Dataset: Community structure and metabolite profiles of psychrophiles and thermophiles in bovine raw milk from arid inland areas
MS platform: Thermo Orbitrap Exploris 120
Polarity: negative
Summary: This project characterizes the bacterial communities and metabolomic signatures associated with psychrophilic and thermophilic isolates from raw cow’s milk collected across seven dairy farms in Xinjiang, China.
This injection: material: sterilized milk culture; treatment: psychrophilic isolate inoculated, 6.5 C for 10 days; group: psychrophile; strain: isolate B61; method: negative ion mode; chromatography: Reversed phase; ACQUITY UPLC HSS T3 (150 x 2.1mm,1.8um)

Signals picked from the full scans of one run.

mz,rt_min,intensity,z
621.4365,6.86,1.2e5,-
585.3003,6.86,1.1e5,-
884.5432,6.86,1.1e5,-
519.4106,6.86,1.1e5,-
381.3375,6.86,1.1e5,-
574.4163,6.86,1.1e5,-
736.5235,6.86,1.6e5,-
337.2179,6.86,1.5e5,-
595.3880,6.86,1.4e5,-
300.2630,6.86,9.2e4,-
860.6912,6.87,1.9e5,-
833.6649,6.87,1.6e5,-
826.5624,6.87,1.3e5,-
823.5830,6.87,1.1e5,-
906.5455,6.87,8.7e4,-
511.3476,6.87,1.2e5,-
725.9967,6.87,1.1e5,-
373.0453,6.87,9.6e4,-
709.4628,6.87,9.4e4,-
778.5633,6.88,1.5e5,-
458.3731,6.88,1.3e5,-
549.3581,6.88,1.2e5,-
835.5342,6.88,9.9e4,-
701.1673,6.88,8.7e4,-
719.5260,6.88,8.5e4,-
670.4555,6.88,1.8e5,-
391.2524,6.88,1.5e5,-
573.4402,6.88,1.3e5,-
865.5910,6.88,1.3e5,-
439.1055,6.88,1.1e5,-
901.7378,6.88,1.1e5,-
621.2737,6.88,1.1e5,-
955.1850,6.88,9.1e4,-
869.6526,6.89,1.6e5,-
477.3260,6.89,1.5e5,-
625.3279,6.89,1.2e5,-
771.0994,6.89,1.1e5,-
295.2648,6.89,1.4e5,-
712.9894,6.89,1.4e5,-
539.0760,6.89,1.4e5,-
700.1700,6.89,1.2e5,-
922.6939,6.89,1.1e5,-
377.2331,6.89,9.9e4,-
740.5237,6.89,9.2e4,-
943.5696,6.90,1.4e5,-
698.3869,6.90,1.2e5,-
632.1711,6.90,1.1e5,-
693.4740,6.90,1.8e5,-
698.5952,6.90,1.6e5,-
707.1498,6.90,1.4e5,-
812.3417,6.90,1.3e5,-
686.4760,6.90,1.3e5,-
662.2786,6.90,1.0e5,-
669.0865,6.90,7.2e4,-
593.2625,6.91,2.0e5,-
116.9341,6.91,1.7e5,-
676.4980,6.91,1.6e5,-
284.2681,6.91,1.4e5,-
686.4259,6.91,1.2e5,-
381.3378,6.91,1.2e5,-
825.6130,6.91,1.2e5,-
769.5164,6.91,9.9e4,-
733.5034,6.91,2.0e5,-
496.3359,6.91,1.9e5,-
743.5454,6.91,1.6e5,-
367.1799,6.91,1.5e5,-
790.5590,6.91,1.3e5,-
218.8525,6.91,1.3e5,-
754.5815,6.91,1.3e5,-
685.6191,6.91,1.3e5,-
849.5510,6.91,1.2e5,-
891.1731,6.91,1.0e5,-
742.6212,6.91,1.4e5,-
903.5909,6.91,1.3e5,-
758.5770,6.91,1.1e5,-
719.3550,6.91,1.0e5,-
725.4944,6.92,1.5e5,-
587.2581,6.92,1.3e5,-
371.2234,6.92,1.5e5,-
447.0651,6.92,1.3e5,-
746.5086,6.92,1.1e5,-
871.6704,6.92,1.1e5,-
439.2134,6.93,1.9e5,-
938.5381,6.93,1.2e5,-
977.7438,6.93,1.4e5,-
691.4576,6.93,1.3e5,-
377.2329,6.93,1.0e5,-
406.3075,6.94,1.7e5,-
712.4879,6.94,1.5e5,-
928.6902,6.94,1.5e5,-
589.1238,6.94,1.2e5,-
582.3811,6.94,1.5e5,-
784.5957,6.94,1.4e5,-
814.4793,6.95,1.9e5,-
779.5106,6.95,1.9e5,-
726.1564,6.95,1.7e5,-
529.2900,6.95,1.5e5,-
730.6494,6.95,1.3e5,-
529.1806,6.95,1.3e5,-
981.2097,6.95,1.2e5,-
586.4166,6.95,1.1e5,-
702.5120,6.95,1.8e5,-
917.1968,6.95,1.7e5,-
611.1158,6.95,1.7e5,-
906.5447,6.95,1.3e5,-
325.2179,6.95,1.2e5,-
508.1050,6.95,1.2e5,-
347.0114,6.95,1.1e5,-
731.9751,6.95,1.1e5,-
722.5082,6.95,1.1e5,-
708.2852,6.95,9.1e4,-
447.0840,6.96,1.8e5,-
311.2597,6.96,1.8e5,-
597.1569,6.96,1.7e5,-
782.4026,6.96,1.7e5,-
759.5201,6.96,1.5e5,-
662.1450,6.96,1.4e5,-
798.5626,6.96,1.4e5,-
112.9858,6.96,1.2e5,-
569.3085,6.96,1.1e5,-
699.9821,6.96,2.0e5,-
576.1864,6.96,1.8e5,1
595.3889,6.96,1.3e5,-
736.4843,6.96,1.2e5,-
930.7826,6.96,1.2e5,-
847.6508,6.97,1.1e5,-
763.1486,6.97,1.1e5,-
349.2413,6.97,9.8e4,-
704.3886,6.97,1.8e5,-
294.1798,6.97,1.8e5,-
462.0990,6.97,1.6e5,-
541.3548,6.97,1.4e5,-
712.1329,6.97,1.4e5,-
519.2593,6.97,1.4e5,-
144.9236,6.97,1.2e5,-
827.1620,6.97,1.2e5,-
641.2007,6.97,1.2e5,-
953.7434,6.98,1.9e5,-
796.5952,6.98,1.7e5,-
621.2741,6.98,1.4e5,-
716.1594,6.98,1.4e5,-
589.1231,6.98,1.3e5,-
836.3315,6.98,1.1e5,-
125.9291,6.98,1.0e5,-
622.1912,6.98,1.5e5,-
674.3976,6.99,1.8e5,-
769.5721,6.99,1.6e5,-
705.5045,6.99,1.6e5,-
719.3551,6.99,1.5e5,-
797.5962,6.99,1.4e5,-
733.3621,6.99,1.3e5,-
817.5741,6.99,1.2e5,-
565.3613,6.99,1.9e5,-
632.1713,6.99,1.4e5,-
585.2990,6.99,1.3e5,-
682.5126,6.99,1.2e5,-
657.1215,6.99,1.2e5,-
893.2994,6.99,9.4e4,-
293.1589,7.00,2.0e5,-
649.3160,7.00,1.8e5,-
886.5543,7.00,1.6e5,-
700.1701,7.00,1.6e5,-
480.3604,7.00,1.6e5,-
763.4031,7.00,1.5e5,-
703.5280,7.00,1.3e5,-
834.5240,7.00,1.3e5,-
876.5053,7.01,1.8e5,-
690.5008,7.01,1.6e5,-
904.5937,7.01,1.4e5,-
754.5812,7.01,1.2e5,-
489.2485,7.01,1.1e5,-
455.2715,7.01,1.0e5,-
405.2684,7.01,1.7e5,-
569.2107,7.01,1.3e5,-
605.4076,7.01,1.3e5,-
930.7036,7.01,1.1e5,-
514.2701,7.02,1.9e5,-
833.5209,7.02,2.1e5,-
397.2025,7.02,1.9e5,-
715.5137,7.02,1.2e5,-
579.1441,7.03,1.8e5,-
941.7362,7.03,1.7e5,-
213.9640,7.03,1.4e5,-
616.5437,7.03,1.2e5,-
846.1091,7.03,9.4e4,-
827.1617,7.03,1.4e5,-
885.6017,7.03,1.4e5,-
470.2143,7.03,1.3e5,-
873.4602,7.03,1.2e5,-
545.4249,7.03,1.1e5,-
587.2579,7.03,9.4e4,-
256.2366,7.04,9.5e4,-
699.6353,7.05,1.6e5,-
702.3735,7.05,1.8e5,-
625.3281,7.05,1.5e5,-
985.7431,7.05,1.4e5,-
930.5554,7.05,8.9e4,-
648.4700,7.06,1.9e5,-
698.4848,7.06,1.8e5,-
719.3551,7.06,1.6e5,-
